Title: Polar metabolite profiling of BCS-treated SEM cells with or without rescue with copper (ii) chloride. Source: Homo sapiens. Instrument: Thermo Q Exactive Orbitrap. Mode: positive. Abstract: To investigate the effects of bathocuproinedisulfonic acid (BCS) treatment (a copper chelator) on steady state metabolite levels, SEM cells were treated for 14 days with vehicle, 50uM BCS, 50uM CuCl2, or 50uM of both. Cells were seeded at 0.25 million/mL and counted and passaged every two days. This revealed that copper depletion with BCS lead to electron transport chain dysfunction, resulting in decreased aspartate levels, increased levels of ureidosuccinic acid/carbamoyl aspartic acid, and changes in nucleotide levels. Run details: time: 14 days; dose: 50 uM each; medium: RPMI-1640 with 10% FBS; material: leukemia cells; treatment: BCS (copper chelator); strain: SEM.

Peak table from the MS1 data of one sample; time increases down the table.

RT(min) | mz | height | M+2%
1.78 | 901.340 | 3.5e5 | -
1.78 | 87.839 | 3.1e5 | -
1.78 | 919.371 | 2.6e5 | -
1.78 | 863.557 | 2.1e5 | -
1.78 | 492.324 | 1.4e5 | -
1.80 | 882.596 | 7.3e5 | -
1.80 | 520.508 | 7.0e5 | -
1.80 | 84.284 | 6.9e5 | -
1.80 | 86.950 | 6.4e5 | -
1.80 | 167.034 | 5.4e5 | -
1.80 | 672.268 | 5.4e5 | -
1.80 | 660.553 | 5.0e5 | -
1.80 | 732.336 | 4.5e5 | -
1.80 | 774.536 | 4.4e5 | -
1.80 | 562.347 | 4.2e5 | -
1.80 | 695.352 | 3.8e5 | -
1.80 | 610.179 | 3.7e5 | -
1.80 | 738.502 | 3.6e5 | -
1.80 | 688.260 | 3.6e5 | -
1.80 | 692.288 | 3.4e5 | -
1.80 | 85.170 | 2.6e5 | -
1.82 | 466.174 | 6.3e5 | -
1.82 | 378.967 | 6.3e5 | -
1.82 | 818.564 | 6.1e5 | -
1.82 | 700.565 | 5.8e5 | -
1.82 | 92.508 | 5.8e5 | -
1.82 | 462.966 | 5.7e5 | -
1.82 | 684.197 | 5.6e5 | -
1.82 | 84.395 | 5.6e5 | -
1.82 | 92.732 | 5.5e5 | -
1.82 | 878.562 | 5.3e5 | -
1.82 | 366.371 | 4.5e5 | -
1.82 | 612.551 | 3.9e5 | -
1.82 | 85.505 | 3.7e5 | -
1.82 | 438.971 | 3.5e5 | -
1.82 | 758.214 | 2.9e5 | -
1.82 | 92.620 | 2.9e5 | -
1.82 | 82.727 | 2.9e5 | -
1.82 | 80.502 | 2.5e5 | -
1.82 | 208.170 | 2.5e5 | -
1.82 | 83.616 | 2.2e5 | -
1.85 | 354.335 | 7.9e5 | -
1.85 | 89.618 | 7.9e5 | -
1.85 | 866.032 | 7.8e5 | -
1.85 | 87.175 | 7.3e5 | -
1.85 | 728.518 | 7.1e5 | -
1.85 | 87.063 | 5.9e5 | -
1.85 | 816.640 | 5.5e5 | -
1.85 | 89.840 | 4.9e5 | -
1.85 | 852.546 | 4.3e5 | -
1.85 | 86.727 | 3.9e5 | -
1.85 | 85.842 | 3.8e5 | -
1.85 | 84.731 | 3.7e5 | -
1.85 | 648.625 | 3.4e5 | -
1.85 | 92.956 | 3.2e5 | -
1.85 | 828.547 | 3.1e5 | -
1.85 | 783.596 | 2.3e5 | -
1.87 | 81.505 | 7.2e5 | -
1.87 | 87.397 | 6.8e5 | -
1.87 | 125.000 | 6.2e5 | -
1.87 | 353.323 | 5.9e5 | -
1.87 | 334.309 | 5.9e5 | -
1.87 | 740.553 | 5.3e5 | -
1.87 | 864.637 | 5.2e5 | -
1.87 | 742.569 | 4.7e5 | -
1.87 | 884.606 | 4.3e5 | -
1.87 | 392.253 | 3.9e5 | -
1.87 | 78.503 | 3.9e5 | -
1.87 | 297.242 | 3.9e5 | -
1.87 | 412.388 | 3.5e5 | -
1.87 | 81.393 | 3.4e5 | -
1.87 | 339.215 | 3.3e5 | -
1.87 | 299.257 | 2.7e5 | -
1.87 | 410.373 | 2.6e5 | -
1.87 | 89.617 | 2.5e5 | -
1.90 | 421.316 | 5.4e5 | -
1.90 | 221.117 | 5.1e5 | -
1.90 | 81.618 | 5.0e5 | -
1.90 | 710.506 | 4.2e5 | -
1.90 | 255.122 | 4.0e5 | -
1.90 | 752.512 | 3.3e5 | -
1.90 | 280.162 | 3.2e5 | -
1.90 | 193.122 | 2.9e5 | -
1.92 | 159.065 | 7.7e5 | -
1.92 | 648.420 | 7.5e5 | -
1.92 | 87.734 | 6.9e5 | -
1.92 | 692.552 | 6.5e5 | -
1.92 | 293.195 | 6.3e5 | -
1.92 | 387.192 | 6.3e5 | -
1.92 | 293.211 | 5.3e5 | -
1.92 | 508.302 | 5.3e5 | -
1.92 | 331.001 | 4.9e5 | -
1.92 | 558.316 | 4.8e5 | -
1.92 | 678.499 | 4.7e5 | -
1.92 | 277.215 | 4.6e5 | -
1.92 | 295.225 | 4.6e5 | -
1.92 | 424.025 | 4.6e5 | -
1.92 | 662.436 | 4.6e5 | -
1.92 | 692.443 | 4.5e5 | -
1.92 | 237.112 | 4.3e5 | -
